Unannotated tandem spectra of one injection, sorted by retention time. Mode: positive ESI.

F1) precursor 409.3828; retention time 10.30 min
idx	mz	relative abundance
1	95.0861	999
2	137.1326	605
3	81.0705	545
4	109.1016	504
5	123.1171	351
6	121.1015	325
7	149.1326	268
8	231.2110	254
9	135.1171	249
10	107.0859	214
11	69.0706	176
12	271.2421	151
13	161.1328	140
14	111.1172	138
15	133.1013	132
16	177.1638	131
17	147.1170	130
18	163.1484	122
19	175.1484	111
20	409.3834	102
21	257.2264	96
22	203.1799	92
23	83.0861	91
24	119.0859	87
25	259.2428	78
26	57.0707	72
27	217.1958	72
28	93.0703	72
29	191.1796	72
30	189.1640	63
31	229.1955	58
32	285.2579	58
33	67.0549	56
34	97.1016	54
35	151.1487	53
36	105.0703	49

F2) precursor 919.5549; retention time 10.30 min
idx	mz	relative abundance
1	531.2410	999
2	537.2513	768
3	591.2621	705
4	563.2704	556
5	503.2459	536
6	538.2575	502
7	607.2557	472
8	559.2349	449
9	554.2531	344
10	553.2443	335
11	535.2367	318
12	595.2565	309
13	515.2493	270
14	608.2592	270
15	519.2349	270
16	547.2292	254
17	548.2402	254
18	532.2452	228
19	581.2521	217
20	485.2339	202
21	504.2540	202
22	623.2880	198
23	476.2681	181
24	491.2510	181
25	475.2079	179
26	592.2658	154
27	549.2493	141
28	518.2335	138
29	565.2456	135
30	477.2635	132
31	493.2640	130
32	534.2201	125
33	492.2597	120
34	521.2507	120
35	536.2358	117
36	641.2988	117

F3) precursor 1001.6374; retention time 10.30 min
idx	mz	relative abundance
1	723.3398	999
2	663.3191	907
3	722.3317	232
4	724.3429	226
5	664.3219	179
6	567.2617	140
7	595.2562	121
8	609.2725	109
9	589.2815	92
10	507.2399	75
11	549.2524	73
12	590.2863	65
13	649.3032	41
14	705.3343	34
15	591.2946	33
16	535.2368	32
17	568.2634	31
18	596.2634	30

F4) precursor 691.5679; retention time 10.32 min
idx	mz	relative abundance
1	463.3562	999
2	691.5750	278
3	435.3266	209
4	464.3580	163
5	462.3449	78
6	107.0862	49
7	74.0972	46
8	95.0862	39
9	461.3408	35
10	93.0705	34
11	230.0098	31
12	81.0707	30

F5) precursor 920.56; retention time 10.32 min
idx	mz	relative abundance
1	595.2566	999
2	531.2421	990
3	535.2287	954
4	537.2510	859
5	538.2571	830
6	563.2695	784
7	503.2464	697
8	491.2479	547
9	536.2315	502
10	596.2590	496
11	532.2462	493
12	591.2629	486
13	492.2525	481
14	564.2731	437
15	504.2526	423
16	608.2595	334
17	554.2510	322
18	477.2645	300
19	519.2734	300
20	518.2300	296
21	592.2662	284
22	475.2095	279
23	539.2648	274
24	559.2358	272
25	594.2495	259
26	553.2430	257
27	515.2495	246
28	549.2507	245
29	548.2392	240
30	607.2538	237
31	493.2627	236
32	623.2891	219
33	521.2509	206
34	581.2714	195
35	520.2747	188
36	641.3124	186

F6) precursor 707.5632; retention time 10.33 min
idx	mz	relative abundance
1	479.3510	999
2	707.5671	314
3	447.3249	221
4	451.3195	181
5	480.3538	173
6	207.1364	143
7	379.2606	86
8	81.0706	73
9	267.1571	71
10	363.2656	64
11	165.0900	57
12	245.1521	55
13	675.5329	55
14	478.3371	54
15	95.0862	49

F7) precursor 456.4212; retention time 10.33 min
idx	mz	relative abundance
1	456.4214	999
2	81.0706	202
3	60.0453	130
4	95.0861	49
5	93.0705	49
6	70.0659	46
7	107.0860	42
8	109.1019	36
9	71.0863	35
10	161.1325	32
11	147.1171	31
12	57.0707	31
13	397.3839	29
14	135.1170	28
15	123.1174	28
16	121.1018	27
17	69.0708	25
18	438.4098	25
19	111.1174	25
20	105.0704	23
21	85.1020	21
22	97.1016	21
23	67.0550	21
24	133.1015	20
25	215.1799	19
26	64.0407	18
27	175.1488	18
28	149.1328	18
29	83.0862	18
30	201.1644	18
31	163.1489	17
32	159.1172	16
33	145.1020	15
34	187.1486	14
35	119.0862	14
36	64.0445	12

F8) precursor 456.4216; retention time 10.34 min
idx	mz	relative abundance
1	456.4212	999
2	81.0706	285
3	60.0452	172
4	95.0861	71
5	93.0705	62
6	70.0659	53
7	107.0861	46
8	71.0863	46
9	109.1017	43
10	85.1019	38
11	147.1172	38
12	161.1328	37
13	57.0708	36
14	97.1018	36
15	69.0707	36
16	121.1019	35
17	135.1171	34
18	397.3838	31
19	105.0704	30
20	83.0863	30
21	111.1173	26
22	82.0739	26
23	133.1017	26
24	438.4122	25
25	149.1329	25
26	123.1172	24
27	119.0862	23
28	67.0549	22
29	175.1485	22
30	159.1173	21
31	215.1800	19
32	201.1641	18
33	145.1012	18
34	137.1328	17
35	439.4139	16
36	189.1638	14

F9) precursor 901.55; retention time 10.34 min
idx	mz	relative abundance
1	563.2305	999
2	623.2510	295
3	564.2338	215
4	529.2244	109
5	622.2429	101
6	545.2204	90
7	517.2249	81
8	605.2411	72
9	489.1892	71
10	624.2562	65
11	499.2143	58
12	519.2422	55
13	491.2052	46
14	69.0707	43
15	579.2624	40
16	490.1962	38
17	595.2565	37
18	527.2083	36
19	535.2367	35
20	518.2302	34
21	547.2384	33
22	546.2215	31

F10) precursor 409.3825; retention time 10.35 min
idx	mz	relative abundance
1	95.0863	999
2	137.1330	693
3	81.0707	549
4	109.1018	530
5	123.1174	368
6	121.1018	315
7	149.1329	294
8	231.2116	294
9	135.1174	259
10	107.0862	199
11	69.0707	180
12	271.2423	161
13	163.1487	154
14	161.1330	149
15	111.1175	141
16	147.1172	137
17	133.1017	136
18	175.1487	124
19	83.0863	115
20	177.1644	113
21	259.2429	97
22	257.2273	91
23	203.1803	90
24	409.3840	89
25	119.0862	83
26	93.0705	80
27	97.1017	70
28	229.1958	69
29	217.1963	66
30	285.2592	66
31	191.1797	65
32	67.0550	65
33	189.1643	63
34	57.0707	63
35	151.1484	58
36	243.2116	56

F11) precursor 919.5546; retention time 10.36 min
idx	mz	relative abundance
1	563.2687	999
2	531.2416	665
3	491.2467	629
4	591.2626	521
5	503.2469	460
6	535.2669	433
7	519.2852	366
8	518.2310	323
9	595.2572	296
10	623.2894	249
11	477.2761	233
12	564.2725	226
13	537.2535	222
14	475.2126	204
15	492.2521	199
16	607.2579	197
17	504.2543	187
18	581.2808	178
19	532.2459	178
20	549.2526	171
21	641.3062	145
22	547.2638	127
23	538.2600	124
24	485.2383	124
25	506.2758	120
26	517.2561	116
27	515.2503	114
28	548.2417	111
29	573.2561	109
30	608.2578	107
31	592.2693	101
32	536.2587	100
33	420.2322	100
34	580.2726	99
35	521.2224	97
36	559.2337	97

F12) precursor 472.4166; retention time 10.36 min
idx	mz	relative abundance
1	454.4059	999
2	472.4168	944
3	81.0707	264
4	455.4091	237
5	58.0296	211
6	395.3682	138
7	95.0862	121
8	159.1173	112
9	147.1173	94
10	60.0453	93
11	161.1328	89
12	71.0864	87
13	109.1017	80
14	69.0707	70
15	85.1019	70
16	145.1016	69
17	400.3590	68
18	107.0860	65
19	57.0707	65
20	97.1019	63
21	121.1018	63
22	133.1017	60
23	437.3799	60
24	397.3817	56
25	93.0704	55
26	135.1172	54
27	111.1176	51
28	173.1334	50
29	147.0447	47
30	105.0707	45
31	175.1495	43
32	436.3957	42
33	83.0864	42
34	119.0862	42
35	123.1175	40
36	213.1651	40

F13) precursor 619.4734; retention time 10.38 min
idx	mz	relative abundance
1	211.0948	999
2	193.1205	142
3	109.1017	43
4	212.0971	41
5	81.0708	40
6	95.0863	39

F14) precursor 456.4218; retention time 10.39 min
idx	mz	relative abundance
1	456.4216	999
2	81.0707	173
3	60.0453	128
4	95.0863	48
5	70.0660	45
6	93.0706	44
7	438.4107	33
8	147.1171	33
9	71.0864	32
10	107.0862	31
11	133.1021	27
12	135.1176	27
13	109.1020	26
14	105.0707	25
15	97.1018	25
16	57.0709	25
17	69.0706	23
18	397.3812	23
19	161.1329	23
20	83.0863	23
21	149.1329	22
22	85.1020	20
23	111.1174	20
24	121.1015	19
25	175.1488	18
26	123.1172	18
27	163.1490	17
28	201.1646	16
29	215.1804	16
30	159.1172	15
31	119.0863	13
32	137.1329	13
33	67.0551	11
34	189.1639	8
35	145.1013	7
36	79.0548	7

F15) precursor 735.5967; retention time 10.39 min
idx	mz	relative abundance
1	735.5927	999
2	479.3513	444
3	236.1500	125
4	458.2068	92
5	480.3554	87
6	474.3799	50
7	717.5531	35
8	193.1216	25
9	456.3716	23
10	498.3826	20
11	461.3418	20
12	74.0973	19
13	81.0708	18
14	144.1031	18
15	123.1177	17
16	430.2145	16

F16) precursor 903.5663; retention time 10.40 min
idx	mz	relative abundance
1	531.2386	999
2	575.2689	864
3	515.2436	841
4	547.2282	803
5	473.2336	712
6	565.2437	450
7	607.2541	432
8	519.2384	413
9	559.2338	390
10	459.2167	385
11	503.2471	361
12	591.2595	331
13	487.2522	296
14	548.2346	248
15	564.2322	226
16	625.2634	223
17	533.2132	210
18	576.2720	202
19	532.2426	196
20	549.2500	184
21	516.2479	178
22	501.2262	176
23	593.2358	167
24	491.2010	165
25	474.2395	164
26	460.2225	159
27	485.2336	152
28	624.2498	144
29	563.2269	142
30	475.2086	141
31	609.2690	139
32	537.2509	139
33	661.3015	129
34	546.2195	122
35	566.2513	120
36	518.2285	118

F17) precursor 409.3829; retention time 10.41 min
idx	mz	relative abundance
1	95.0858	999
2	137.1324	705
3	109.1014	587
4	81.0703	548
5	123.1169	378
6	121.1013	328
7	231.2105	303
8	149.1324	290
9	135.1168	252
10	107.0857	240
11	69.0704	197
12	271.2417	162
13	163.1476	145
14	133.1010	140
15	161.1322	139
16	111.1170	137
17	147.1166	129
18	177.1635	126
19	409.3825	120
20	119.0856	97
21	83.0860	95
22	257.2263	94
23	175.1482	93
24	203.1794	91
25	191.1789	90
26	97.1014	86
27	259.2418	82
28	217.1947	82
29	285.2577	82
30	189.1639	80
31	93.0701	77
32	67.0548	75
33	105.0699	65
34	57.0706	61
35	245.2265	58
36	96.0893	56

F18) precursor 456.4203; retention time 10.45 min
idx	mz	relative abundance
1	456.4203	999
2	81.0703	227
3	60.0451	108
4	95.0859	78
5	93.0704	53
6	107.0857	50
7	109.1013	47
8	71.0863	47
9	70.0657	44
10	69.0704	39
11	438.4094	37
12	135.1168	37
13	57.0706	35
14	121.1013	31
15	147.1171	31
16	161.1328	30
17	97.1015	28
18	123.1169	28
19	85.1015	28
20	133.1010	27
21	397.3811	27
22	111.1170	27
23	105.0703	26
24	175.1483	22
25	149.1328	14
26	83.0860	14
27	67.0549	13
28	189.1645	13
29	79.0549	12
30	201.1644	11
31	173.1328	11
32	159.1169	11
33	119.0855	11
34	203.1796	10
35	145.1012	10
36	187.1476	9

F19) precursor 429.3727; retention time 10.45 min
idx	mz	relative abundance
1	165.0909	999
2	164.0830	215
3	205.1220	146
4	57.0705	146
5	71.0862	123
6	163.1117	117
7	177.0910	109
8	311.2948	103
9	63.9475	103
10	191.1067	101
11	81.0703	87
12	149.0956	85
13	95.0857	80
14	85.1016	70
15	175.1115	62
16	109.1015	55
17	69.0704	53
18	83.0860	50
19	166.0949	45
20	159.1168	44
21	63.9512	44
22	219.1381	42

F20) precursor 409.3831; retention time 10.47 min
idx	mz	relative abundance
1	95.0860	999
2	137.1326	683
3	109.1016	592
4	81.0705	567
5	123.1171	381
6	121.1014	308
7	149.1326	304
8	135.1170	253
9	231.2110	248
10	107.0860	220
11	69.0705	185
12	111.1172	163
13	161.1326	161
14	133.1012	150
15	271.2421	148
16	163.1482	138
17	147.1170	134
18	203.1795	121
19	177.1638	115
20	83.0861	115
21	409.3838	112
22	175.1484	104
23	119.0860	90
24	191.1798	86
25	257.2271	86
26	217.1952	85
27	97.1017	79
28	285.2578	78
29	189.1636	78
30	93.0703	77
31	205.1949	71
32	259.2419	69
33	67.0549	68
34	245.2265	64
35	229.1948	63
36	57.0707	61

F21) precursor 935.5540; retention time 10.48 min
idx	mz	relative abundance
1	503.2441	999
2	579.2599	562
3	504.2498	448
4	465.2283	317
5	535.2755	296
6	551.2712	286
7	534.2301	281
8	461.2332	221
9	493.2243	186
10	420.2311	175
11	507.2768	163
12	580.2639	150
13	452.2206	144
14	521.2565	131
15	447.2144	120
16	448.2712	115
17	492.2072	111
18	491.2032	107
19	565.2397	101
20	519.2394	101
21	476.2614	97
22	537.2549	93
23	477.2748	88
24	462.2372	88
25	466.2319	81
26	607.2542	76
27	421.2378	72
28	667.2745	71
29	538.2599	71
30	552.2724	61
31	433.2382	61
32	479.2461	60
33	536.2768	55
34	501.2267	46
35	505.2545	44
36	475.2122	44

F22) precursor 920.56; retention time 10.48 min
idx	mz	relative abundance
1	491.2445	999
2	563.2654	772
3	535.2366	721
4	595.2549	590
5	492.2482	584
6	477.2721	530
7	519.2726	492
8	564.2700	438
9	503.2456	433
10	518.2303	406
11	536.2408	385
12	504.2524	353
13	596.2575	329
14	520.2823	324
15	475.2102	318
16	506.2679	282
17	478.2757	263
18	531.2404	253
19	505.2620	241
20	476.2078	238
21	507.2775	223
22	460.2254	199
23	420.2306	185
24	549.2506	180
25	651.2819	175
26	594.2504	168
27	490.2345	162
28	452.2205	160
29	515.2476	158
30	532.2440	156
31	591.2593	146
32	652.2853	139
33	448.2694	137
34	521.2089	131
35	434.2458	128
36	537.2422	124

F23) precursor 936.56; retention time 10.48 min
idx	mz	relative abundance
1	503.2444	999
2	504.2489	736
3	579.2605	456
4	535.2641	351
5	465.2281	336
6	534.2279	320
7	580.2646	298
8	551.2576	236
9	461.2324	210
10	505.2576	197
11	420.2312	170
12	493.2078	168
13	536.2781	162
14	466.2333	161
15	507.2786	157
16	552.2753	147
17	492.2064	137
18	462.2374	135
19	452.2191	132
20	521.2595	130
21	448.2609	129
22	421.2363	121
23	447.2156	116
24	477.2607	108
25	565.2414	107
26	537.2569	105
27	433.2401	95
28	519.2371	94
29	538.2602	91
30	491.1982	85
31	476.2645	81
32	494.2258	67
33	607.2554	66
34	449.2625	66
35	508.2826	62
36	667.2830	58

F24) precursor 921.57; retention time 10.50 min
idx	mz	relative abundance
1	492.2482	999
2	564.2692	730
3	491.2440	711
4	520.2857	604
5	478.2750	458
6	504.2496	435
7	563.2664	410
8	536.2661	381
9	477.2636	369
10	493.2527	326
11	506.2661	303
12	476.2091	296
13	535.2648	295
14	505.2591	289
15	507.2740	281
16	503.2457	270
17	518.2281	268
18	519.2297	266
19	519.2777	241
20	565.2724	235
21	532.2429	233
22	550.2542	194
23	475.2095	174
24	461.2303	171
25	421.2341	170
26	652.2856	168
27	508.2818	148
28	460.2231	142
29	521.2906	141
30	516.2510	139
31	531.2407	134
32	549.2480	131
33	448.2709	131
34	537.2671	128
35	453.2244	122
36	490.2316	122

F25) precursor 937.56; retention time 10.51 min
idx	mz	relative abundance
1	504.2490	999
2	503.2448	567
3	580.2644	479
4	505.2547	409
5	466.2324	309
6	535.2642	290
7	579.2612	264
8	536.2823	259
9	465.2287	234
10	552.2617	232
11	493.2118	216
12	462.2370	206
13	421.2352	171
14	581.2691	171
15	494.2159	156
16	534.2300	152
17	461.2327	149
18	477.2687	143
19	492.2059	139
20	508.2815	138
21	420.2300	130
22	538.2590	125
23	507.2769	123
24	551.2566	122
25	452.2205	113
26	453.2235	111
27	434.2432	106
28	566.2488	104
29	537.2729	103
30	449.2655	96
31	448.2191	95
32	448.2628	95
33	521.2541	92
34	522.2610	92
35	478.2664	91
36	520.2464	86

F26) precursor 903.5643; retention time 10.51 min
idx	mz	relative abundance
1	460.2252	999
2	492.2531	660
3	519.2389	623
4	591.2601	511
5	593.2767	338
6	533.2570	330
7	592.2646	321
8	505.2205	301
9	520.2451	300
10	461.2311	296
11	459.2169	288
12	473.2353	192
13	575.2695	189
14	531.2399	185
15	547.2610	179
16	565.2431	158
17	515.2460	156
18	493.2593	135
19	606.2845	132
20	635.2852	132
21	607.2579	101
22	625.2634	97
23	503.2469	96
24	548.2692	94
25	532.2446	85
26	703.3488	85
27	506.2258	80
28	825.5317	80
29	534.2621	78
30	487.2484	74
31	521.2569	70
32	675.3156	67
33	594.2820	64
34	843.5386	64
35	559.2333	60
36	564.2336	60

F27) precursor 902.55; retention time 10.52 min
idx	mz	relative abundance
1	591.2601	999
2	460.2254	557
3	492.2540	410
4	519.2394	387
5	592.2643	274
6	533.2576	235
7	505.2213	220
8	531.2402	204
9	459.2170	180
10	473.2341	167
11	593.2783	164
12	515.2448	146
13	565.2444	141
14	520.2469	120
15	547.2643	117
16	825.5287	113
17	503.2473	108
18	461.2338	103
19	575.2693	103
20	606.2869	92
21	563.2278	87
22	635.2867	84
23	491.2019	75
24	564.2350	72
25	869.5547	61
26	559.2311	60
27	607.2556	53
28	625.2628	53
29	703.3492	52
30	824.5204	49
31	675.3193	47
32	501.2284	47
33	485.2354	47
34	532.2453	46
35	823.5110	45
36	843.5474	45

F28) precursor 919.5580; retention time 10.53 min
idx	mz	relative abundance
1	491.2440	999
2	563.2651	719
3	519.2803	632
4	477.2714	495
5	503.2452	416
6	535.2650	411
7	518.2308	388
8	475.2115	276
9	492.2485	258
10	531.2398	220
11	506.2681	218
12	504.2513	217
13	505.2620	214
14	420.2305	205
15	651.2800	170
16	549.2502	169
17	564.2690	166
18	448.2702	156
19	460.2238	155
20	515.2465	141
21	521.2135	119
22	64.0049	118
23	507.2772	118
24	520.2822	106
25	478.2708	105
26	534.2675	105
27	536.2468	99
28	604.2675	97
29	559.2339	97
30	591.2600	96
31	490.2346	96
32	633.2713	90
33	485.2361	90
34	545.2546	89
35	476.2143	86
36	452.2204	81

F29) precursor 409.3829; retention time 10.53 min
idx	mz	relative abundance
1	95.0859	999
2	137.1325	673
3	109.1014	538
4	81.0704	523
5	123.1169	364
6	121.1014	316
7	135.1168	277
8	149.1324	261
9	107.0858	249
10	69.0704	223
11	231.2106	195
12	163.1480	162
13	271.2421	152
14	111.1170	143
15	133.1015	140
16	161.1323	133
17	203.1785	131
18	175.1484	128
19	177.1638	126
20	147.1163	124
21	257.2259	116
22	409.3825	114
23	83.0861	110
24	259.2423	106
25	229.1950	99
26	119.0857	96
27	93.0702	94
28	217.1952	89
29	189.1638	81
30	57.0705	80
31	191.1794	76
32	97.1015	74
33	67.0548	74
34	205.1950	73
35	245.2264	59
36	138.1359	51

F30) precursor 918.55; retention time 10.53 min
idx	mz	relative abundance
1	491.2444	999
2	563.2654	733
3	519.2772	648
4	503.2453	509
5	477.2711	477
6	518.2307	441
7	535.2650	405
8	475.2112	283
9	531.2391	244
10	549.2492	196
11	505.2625	193
12	506.2692	189
13	651.2812	183
14	420.2308	171
15	515.2457	151
16	504.2542	146
17	460.2248	133
18	452.2202	125
19	521.2114	123
20	448.2712	122
21	559.2333	121
22	507.2791	114
23	604.2684	113
24	591.2603	108
25	545.2559	104
26	534.2673	104
27	485.2344	100
28	573.2500	94
29	433.2387	91
30	633.2704	90
31	641.3122	85
32	476.2589	82
33	434.2465	75
34	823.5139	73
35	490.2336	69
36	607.2548	67

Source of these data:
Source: Euphorbiaceae
Acquired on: Q-Exactive Plus
Preparation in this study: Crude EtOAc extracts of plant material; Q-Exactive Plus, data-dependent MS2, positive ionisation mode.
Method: Q-Exactive Plus, ddMS2, positive mode
Extract: ethyl acetate
Material: plant crude extract
Setting: New Caledonia
Study: New Caledonian Euphorbiaceae part1
